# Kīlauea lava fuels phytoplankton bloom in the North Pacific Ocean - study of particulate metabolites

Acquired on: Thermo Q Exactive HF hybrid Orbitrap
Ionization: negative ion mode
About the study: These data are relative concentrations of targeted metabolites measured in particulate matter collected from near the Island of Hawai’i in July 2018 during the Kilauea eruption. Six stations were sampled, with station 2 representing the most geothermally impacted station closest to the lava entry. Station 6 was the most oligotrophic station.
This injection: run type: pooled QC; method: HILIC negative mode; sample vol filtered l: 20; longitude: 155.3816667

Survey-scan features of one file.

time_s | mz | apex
220 | 184.0070 | 7.5e4
221 | 141.0740 | 1.8e5
221 | 311.1694 | 7.8e4
222 | 237.8714 | 1.1e5
222 | 234.8722 | 8.9e4
223 | 115.0391 | 7.1e4
224 | 155.9462 | 7.9e4
225 | 265.1484 | 7.7e4
225 | 135.0289 | 6.8e4
226 | 60.9741 | 1.4e5
226 | 235.9538 | 7.9e4
227 | 426.8393 | 7.0e4
228 | 214.0815 | 2.2e5
228 | 221.0819 | 1.7e5
228 | 87.0076 | 8.0e4
229 | 186.1132 | 1.1e5
229 | 194.9396 | 1.1e5
230 | 187.1082 | 7.4e4
230 | 226.1086 | 7.3e4
231 | 227.7784 | 1.3e5
231 | 124.9904 | 6.4e4
232 | 61.0270 | 2.0e5
232 | 60.9738 | 1.3e5
232 | 79.9562 | 8.8e4
232 | 93.0447 | 8.7e4
233 | 411.0902 | 8.2e4
233 | 273.0765 | 5.9e4
234 | 137.0348 | 1.4e5
234 | 232.9248 | 1.0e5
234 | 208.9343 | 6.8e4
234 | 174.9542 | 5.8e4
234 | 280.2650 | 1.3e5
234 | 129.0912 | 9.4e4
234 | 238.8700 | 8.9e4
234 | 101.0234 | 8.0e4
235 | 117.0911 | 9.8e4
235 | 212.8723 | 6.5e4
236 | 473.2835 | 1.1e5
236 | 112.9845 | 6.5e4
237 | 61.0359 | 1.7e5
